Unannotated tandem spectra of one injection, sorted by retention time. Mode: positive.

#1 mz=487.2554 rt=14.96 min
{"peaks": [[72.0833, 1742], [86.0974, 9999], [136.0438, 1197], [155.0578, 639], [181.0957, 4836], [198.0859, 1445], [209.0324, 2967], [209.0906, 2225], [211.0481, 746], [211.1045, 3728], [214.0242, 1501], [215.1414, 4515], [239.0506, 794], [243.1186, 9999], [257.0594, 1646], [279.1695, 8574], [286.0997, 1735], [294.0966, 3520], [340.1055, 8517], [356.2183, 1937], [384.2203, 5030], [469.2236, 2223]]}

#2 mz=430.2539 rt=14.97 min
{"peaks": [[70.0670, 1735], [86.0967, 9999], [87.1037, 2082], [99.0484, 2539], [140.0687, 1321], [168.0660, 4104], [197.0635, 1342], [211.1026, 1852], [227.1323, 1442], [228.1405, 1927], [235.1504, 2200], [245.1872, 1996], [251.0503, 1516], [253.1533, 5047], [263.1351, 2068], [280.1183, 2135], [281.1349, 3742], [281.1547, 3742], [283.1356, 2146], [284.1005, 2150], [314.0573, 2260], [412.1650, 3884]]}

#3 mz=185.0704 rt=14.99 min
{"peaks": [[57.9371, 570], [63.0236, 340], [65.0472, 345], [77.0374, 1127], [84.9608, 493], [87.0246, 399], [103.0531, 326], [113.0336, 1422], [115.0379, 459], [116.0486, 461], [128.0484, 847], [130.0634, 2800], [139.0412, 630], [140.0478, 9999], [141.0403, 635], [157.0757, 670], [165.0352, 412], [166.0421, 689], [166.0522, 1240], [167.0573, 9687], [185.0681, 5141]]}

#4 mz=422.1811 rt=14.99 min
{"peaks": [[86.0954, 2541], [96.0460, 2683], [123.0420, 2170], [145.0682, 4240], [153.0497, 3629], [173.0572, 4373], [173.0652, 2573], [190.0649, 5391], [191.0652, 9999], [203.0725, 5017], [205.0868, 2801], [225.1517, 2347], [240.0959, 2424], [247.0968, 3689], [263.1717, 9517], [276.0962, 2599], [291.1226, 5004], [309.1483, 4126], [319.1860, 2794], [319.2074, 7336], [404.2050, 3519], [404.2314, 7469]]}

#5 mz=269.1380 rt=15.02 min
{"peaks": [[73.0642, 492], [79.0557, 230], [86.1008, 320], [94.0443, 921], [122.0345, 1113], [133.0841, 265], [137.0598, 9999], [138.0210, 277], [151.0771, 566], [166.0466, 222], [167.0518, 707], [179.0685, 1116], [181.0739, 348], [205.0848, 330], [205.1090, 330], [223.1108, 731]]}

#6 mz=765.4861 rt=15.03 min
{"peaks": [[84.0822, 482], [143.1190, 230], [171.1152, 812], [183.1468, 865], [211.1402, 1415], [282.1812, 5317], [296.2033, 231], [353.2461, 433], [381.2519, 9999], [385.2397, 1655], [391.1974, 320], [676.4109, 1428], [676.4435, 3510], [765.4857, 4091]]}

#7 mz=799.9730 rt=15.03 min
{"peaks": [[57.0391, 449], [73.0690, 1523], [147.1032, 5270], [149.0776, 967], [381.1902, 386], [391.1811, 1566], [445.2437, 1671], [555.2727, 2799], [555.3082, 1399], [709.4241, 2109], [791.4125, 1671], [791.4454, 9999], [791.4727, 2505], [791.4926, 1114], [791.9684, 3343], [799.9690, 3358]]}

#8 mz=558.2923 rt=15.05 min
{"peaks": [[70.0696, 635], [72.0843, 297], [86.0976, 1191], [120.0834, 384], [154.0938, 724], [162.1013, 297], [187.1111, 9999], [198.0900, 657], [211.1558, 339], [231.1205, 532], [279.0351, 780], [286.0985, 592], [294.1046, 300], [312.1492, 413], [453.2016, 746], [540.1566, 543], [558.3004, 1793]]}

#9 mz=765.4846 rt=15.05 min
{"peaks": [[84.0789, 277], [171.1133, 1247], [183.1477, 881], [211.1404, 1686], [282.1778, 5790], [296.2029, 240], [327.1102, 337], [353.2479, 262], [381.2429, 9999], [383.1560, 364], [385.2285, 456], [385.2535, 776], [390.1990, 1241], [391.2016, 782], [406.2198, 929], [406.2362, 281], [406.2668, 281], [676.4290, 7524], [721.3871, 375], [747.2914, 254], [747.3589, 763], [765.4804, 2253]]}

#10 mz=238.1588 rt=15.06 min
{"peaks": [[140.0535, 202], [165.0669, 372], [166.0635, 214], [167.0700, 480], [180.0791, 230], [192.0824, 446], [193.0877, 1382], [194.0941, 993], [195.1021, 591], [206.0941, 1878], [207.0986, 299], [208.1072, 240], [220.1109, 245], [222.1262, 9999], [223.1356, 1734], [238.1576, 6508]]}

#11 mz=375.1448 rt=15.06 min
{"peaks": [[137.0572, 2043], [153.0720, 1850], [165.0681, 1521], [193.0645, 3029], [210.0692, 2800], [221.0683, 1575], [227.0715, 1878], [238.0639, 1924], [239.1124, 2024], [249.0927, 2164], [251.0669, 1383], [253.0712, 1388], [253.0905, 4848], [268.9875, 1636], [270.0874, 1843], [285.1085, 6904], [285.1229, 3147], [295.0959, 1284], [297.1154, 2363], [309.1129, 1424], [327.1252, 9999], [375.1475, 1689]]}

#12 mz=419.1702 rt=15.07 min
{"peaks": [[95.0459, 1498], [123.0493, 1384], [141.0687, 2280], [149.0157, 1875], [167.0661, 1365], [170.0805, 2253], [171.0791, 1507], [183.0607, 3247], [187.0646, 1576], [188.1494, 1317], [199.0843, 2032], [203.0701, 2737], [216.0762, 1553], [217.0822, 2546], [218.0980, 2269], [219.0984, 6806], [231.0940, 3210], [231.1071, 4816], [277.0912, 1598], [338.1206, 2472], [383.1820, 2820], [401.1583, 9999]]}

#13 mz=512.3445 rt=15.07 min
{"peaks": [[70.0685, 2040], [86.0960, 2036], [143.1152, 820], [157.1308, 1656], [168.1289, 507], [183.1479, 5205], [185.1230, 2795], [199.1807, 1036], [211.1466, 4899], [227.1730, 1180], [231.1713, 446], [251.0837, 465], [282.1707, 1800], [282.1873, 5244], [284.2008, 1319], [302.1964, 680], [367.2728, 4033], [395.2630, 4279], [432.1860, 610], [494.2005, 1305], [494.2853, 652], [512.3419, 9999]]}

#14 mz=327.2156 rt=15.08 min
{"peaks": [[80.9710, 2575], [93.0730, 1473], [98.9839, 9999], [115.0122, 1637], [153.0692, 4487], [168.0539, 1979], [175.0033, 4543], [188.0507, 2093], [195.0882, 2132], [205.0716, 1639], [208.1265, 1651], [215.0291, 2519], [219.1009, 1694], [225.0887, 5156], [227.0907, 2301], [228.0956, 2883], [231.1059, 2320], [233.0446, 1748], [237.1658, 4113], [251.0434, 6049], [253.0790, 2429], [281.1171, 1920]]}

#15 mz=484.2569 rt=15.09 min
{"peaks": [[86.0984, 2428], [130.0634, 3357], [138.0562, 1537], [144.0800, 5083], [144.0911, 2159], [171.0905, 9999], [228.1148, 1976], [231.1183, 1492], [232.0450, 1992], [256.0974, 3139], [256.1116, 9659], [286.1712, 2213], [296.0996, 1687], [298.0986, 1129], [306.1764, 2289], [341.1779, 1811], [369.1852, 3455], [369.2029, 4399], [438.1209, 2053], [466.1500, 2824], [466.1805, 2824], [484.2527, 7198]]}

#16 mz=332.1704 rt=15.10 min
{"peaks": [[55.0568, 3779], [56.0551, 1017], [57.0374, 1154], [67.0567, 1946], [70.0672, 1137], [81.0727, 1222], [91.0565, 1943], [93.0719, 2925], [111.0833, 3935], [112.1085, 1078], [121.0639, 1120], [127.0449, 1148], [139.0698, 1802], [139.0801, 1802], [157.0877, 9999], [192.0791, 1411], [214.0975, 1490], [243.0703, 1059], [245.0965, 2126], [286.0830, 2297], [314.1497, 3008], [314.1730, 2707]]}

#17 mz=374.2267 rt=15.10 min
{"peaks": [[60.0508, 4321], [73.0485, 2859], [86.0978, 7477], [95.0494, 2175], [111.0483, 4406], [128.1069, 5051], [130.0675, 1908], [139.0418, 8878], [141.0540, 3311], [147.0923, 2706], [173.1256, 2201], [174.0953, 3680], [217.0845, 5752], [219.1329, 2476], [235.0958, 6839], [251.9789, 2656], [267.9978, 3195], [270.0050, 9166], [314.1096, 1976], [328.1499, 7573], [356.1823, 9999], [358.0826, 8443]]}

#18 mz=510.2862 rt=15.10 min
{"peaks": [[70.0691, 520], [86.0957, 288], [86.0998, 1296], [116.0711, 1672], [152.0361, 1148], [165.0588, 1196], [188.1136, 1277], [196.1383, 870], [197.1288, 1308], [198.1466, 1311], [222.1888, 463], [238.1772, 2156], [243.0714, 484], [320.2536, 9999], [338.2767, 7709], [367.2316, 2380], [492.2340, 2756], [492.2591, 2756], [492.2857, 689], [510.2919, 701]]}

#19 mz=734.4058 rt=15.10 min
{"peaks": [[144.1025, 3978], [243.1659, 6000], [243.1841, 2191], [271.1721, 1735], [328.1879, 5090], [350.1791, 2630], [385.1739, 2069], [385.1997, 3448], [385.2154, 4484], [390.2120, 2775], [438.2451, 2207], [449.2221, 2979], [451.2074, 2984], [456.2462, 9755], [569.2965, 2515], [598.1453, 1719], [598.2557, 1719], [603.2627, 2589], [622.6099, 1754], [690.2202, 3692], [716.2404, 1881], [734.3958, 9999]]}

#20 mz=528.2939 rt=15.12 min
{"peaks": [[141.0654, 1236], [169.1567, 1015], [198.1407, 3845], [198.1489, 1099], [198.1580, 3112], [238.1802, 9999], [256.1428, 1249], [259.0647, 419], [286.1188, 1760], [320.2549, 3725], [320.2735, 1164], [338.2580, 3349], [338.2907, 3349], [339.1465, 958], [343.1673, 1445], [392.1820, 2318], [439.2902, 2181], [464.2097, 1682], [510.1618, 1763], [510.2271, 1175], [510.2504, 881], [510.3371, 1763]]}

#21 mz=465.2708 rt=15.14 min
{"peaks": [[70.0668, 2949], [141.0703, 929], [144.0993, 7470], [145.0768, 236], [156.0637, 489], [175.0508, 259], [194.1067, 2181], [229.0791, 592], [235.0287, 300], [241.1533, 9999], [249.1507, 926], [300.0853, 678], [301.1117, 340], [322.1715, 1405], [334.1412, 1431], [362.1014, 558], [465.2678, 4221]]}

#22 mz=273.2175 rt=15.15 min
{"peaks": [[69.0725, 1940], [86.0980, 9999], [128.0612, 207], [143.0818, 211], [160.1338, 3735], [172.1105, 240], [200.1089, 871], [255.1758, 312], [256.1693, 405]]}

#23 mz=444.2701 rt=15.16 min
{"peaks": [[86.0989, 6508], [147.0854, 2007], [154.0832, 2054], [163.1013, 2378], [164.0664, 2385], [184.1253, 5615], [191.0916, 2287], [192.0898, 2293], [200.1323, 3513], [228.1170, 9999], [231.1735, 1887], [267.1723, 6088], [284.1089, 2790], [285.1444, 2096], [285.1742, 2795], [297.1844, 2140], [327.1624, 2245], [327.1905, 2246], [401.1315, 2486], [426.1735, 4272], [426.2078, 2563], [426.2479, 2563]]}

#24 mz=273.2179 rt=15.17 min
{"peaks": [[69.0722, 1930], [86.0979, 9999], [160.1335, 4484], [199.1821, 407], [200.1069, 397], [256.1654, 304], [273.2156, 395]]}

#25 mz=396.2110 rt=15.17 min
{"peaks": [[120.0806, 1067], [120.0902, 534], [124.0380, 2170], [140.0397, 576], [152.0398, 751], [166.0510, 627], [166.0838, 9999], [180.0992, 654], [192.0858, 1688], [194.0816, 6923], [209.0652, 2466], [227.1118, 1468], [249.0839, 5190], [263.0710, 1185], [278.0316, 812], [283.1294, 410], [295.0896, 1673], [297.1247, 840], [325.1209, 439], [350.1288, 1822], [378.1831, 2368], [378.2531, 1421]]}

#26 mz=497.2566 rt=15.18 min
{"peaks": [[136.0701, 966], [138.0685, 487], [151.1498, 509], [192.0975, 2295], [193.1562, 2876], [196.0660, 1740], [219.1071, 1839], [225.1509, 2486], [225.1710, 1863], [263.1351, 672], [265.1374, 4045], [269.1046, 2038], [273.2145, 2738], [285.2170, 2798], [344.0841, 1536], [391.1210, 2456], [398.1761, 3304], [405.1218, 9999], [451.1294, 3519], [462.1761, 1780], [479.2453, 3625], [497.2619, 2770]]}

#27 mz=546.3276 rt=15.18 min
{"peaks": [[70.0679, 1132], [86.0994, 3764], [160.1327, 5853], [169.1282, 2259], [183.1432, 784], [226.1229, 871], [227.1831, 873], [235.1055, 1185], [245.1317, 1210], [263.1398, 2960], [266.0873, 945], [273.2168, 9999], [274.1351, 1439], [274.2002, 1439], [274.2208, 4479], [274.2383, 959], [300.1154, 1505], [336.1771, 1416], [352.1201, 725], [429.1670, 1600], [511.2715, 1310], [528.1748, 5769]]}

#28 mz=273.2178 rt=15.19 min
{"peaks": [[69.0723, 1944], [86.0979, 9999], [160.1329, 4123], [199.1782, 370], [273.2164, 445]]}

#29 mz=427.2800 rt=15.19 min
{"peaks": [[70.0696, 1203], [86.0970, 1000], [136.0776, 1257], [143.1161, 860], [144.1035, 3881], [147.1164, 4795], [156.0868, 898], [165.1256, 5542], [177.0611, 1912], [189.0555, 1482], [193.1211, 6743], [200.0668, 2541], [200.0802, 1525], [206.9829, 1034], [208.0977, 2332], [234.1728, 1649], [257.1975, 1152], [295.1613, 1852], [296.1660, 1855], [322.1983, 9999], [327.0936, 650], [384.1581, 2113]]}

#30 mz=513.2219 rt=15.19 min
{"peaks": [[72.0850, 811], [132.0603, 1463], [171.1523, 9999], [193.1230, 885], [226.1114, 1916], [241.1028, 6922], [253.0880, 2026], [298.0573, 2199], [370.2186, 3675], [381.2371, 1243], [450.1095, 4052], [477.3057, 1391]]}

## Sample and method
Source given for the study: vinegar
MS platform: Agilent 5977B,  TripleTOF5600
Material: commercial vinegar
Project: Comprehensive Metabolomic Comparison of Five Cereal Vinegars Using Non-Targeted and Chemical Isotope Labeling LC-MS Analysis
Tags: GC-MS, LC-MS
Repository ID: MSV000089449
